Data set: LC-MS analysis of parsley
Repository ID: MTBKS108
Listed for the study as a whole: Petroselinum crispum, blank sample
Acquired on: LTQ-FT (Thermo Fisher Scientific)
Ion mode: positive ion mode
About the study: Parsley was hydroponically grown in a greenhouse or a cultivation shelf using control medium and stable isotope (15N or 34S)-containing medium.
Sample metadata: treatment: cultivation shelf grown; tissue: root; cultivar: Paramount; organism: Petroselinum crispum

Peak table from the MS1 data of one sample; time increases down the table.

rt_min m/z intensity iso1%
60.56 568.268 7.3e5 25
60.78 1028.341 1.6e5 51
60.84 796.288 1.6e5 38
61.12 798.304 1.9e5 38
61.59 453.259 1.2e6 21
61.65 728.305 5.4e5 33
61.72 638.273 1.0e6 27
61.82 782.310 1.7e5 36
62.09 798.307 1.0e6 37
62.11 568.247 1.1e6 43
62.16 614.307 1.9e5 -
62.16 552.882 1.6e5 -
62.18 614.315 2.3e5 -
62.18 691.099 1.9e5 -
62.18 502.626 1.4e5 -
62.21 614.337 3.3e5 -
62.21 552.905 2.8e5 -
62.21 691.124 2.8e5 -
62.24 1131.436 3.1e5 66
62.24 675.750 2.0e5 -
62.24 566.203 2.0e5 21
62.24 566.103 2.0e5 -
62.24 502.642 1.9e5 -
62.24 789.854 1.9e5 -
62.24 566.399 1.7e5 24
62.24 1382.202 1.6e5 -
62.24 394.934 1.5e5 -
62.24 460.746 1.3e5 -
62.27 566.251 1.7e8 26
62.27 1131.503 6.1e6 67
62.27 1132.007 9.6e5 54
62.27 548.244 5.4e5 36
62.27 614.349 5.3e5 -
62.27 552.915 4.5e5 -
62.27 964.826 3.9e5 -
62.27 517.718 3.7e5 -
62.27 562.952 3.4e5 -
62.27 962.246 3.4e5 -
62.27 519.212 3.3e5 28
62.27 516.975 3.1e5 -
62.27 502.650 2.9e5 -
62.27 843.097 2.8e5 -
62.27 1414.129 2.8e5 154
62.27 614.740 2.7e5 -
62.27 562.073 2.7e5 -
62.27 561.197 2.6e5 -
62.27 967.418 2.6e5 -
62.27 750.205 2.6e5 -
62.27 560.323 2.5e5 -
62.27 1120.613 2.5e5 -
62.27 113.253 2.4e5 -
62.27 1124.113 2.3e5 -
62.27 518.464 2.3e5 -
62.27 569.242 2.2e5 -
62.27 673.222 2.2e5 -
62.27 677.021 2.1e5 -
62.27 1127.635 2.1e5 -
62.27 612.647 2.0e5 -
62.27 748.644 1.9e5 -
62.27 1122.360 1.9e5 -
62.27 425.321 1.8e5 -
62.27 563.834 1.7e5 -
62.27 481.135 1.7e5 -
62.27 1125.871 1.7e5 -
62.27 368.611 1.5e5 -
62.27 274.104 1.5e5 -
62.27 1343.883 1.4e5 -
62.27 610.568 1.4e5 -
62.27 966.120 1.4e5 -
62.27 839.166 1.4e5 -
62.27 481.779 1.3e5 -
62.30 614.325 4.4e5 -
62.30 691.111 3.7e5 -
62.30 552.896 3.6e5 -
62.30 502.634 2.4e5 -
62.30 959.680 2.3e5 -
62.30 789.837 2.3e5 -
62.30 747.090 2.2e5 -
62.30 394.928 1.9e5 -
62.30 613.692 1.8e5 -
62.30 846.070 1.7e5 -
62.30 847.066 1.6e5 -
62.30 566.212 1.5e5 26
62.30 425.307 1.5e5 -
62.30 518.838 1.5e5 -
62.30 566.296 1.5e5 39
62.30 921.470 1.4e5 -
62.30 518.091 1.4e5 -
62.30 519.587 1.3e5 60
62.30 566.107 1.3e5 -
62.38 552.889 2.0e5 -
62.41 782.313 4.0e5 40
62.56 262.216 1.6e5 -
62.61 580.375 1.4e5 36
62.78 262.216 4.1e5 16
63.24 782.309 5.5e5 32
63.29 509.231 8.1e5 22
63.62 725.288 1.3e5 33
63.80 566.252 6.7e5 25
64.28 624.294 2.9e5 28
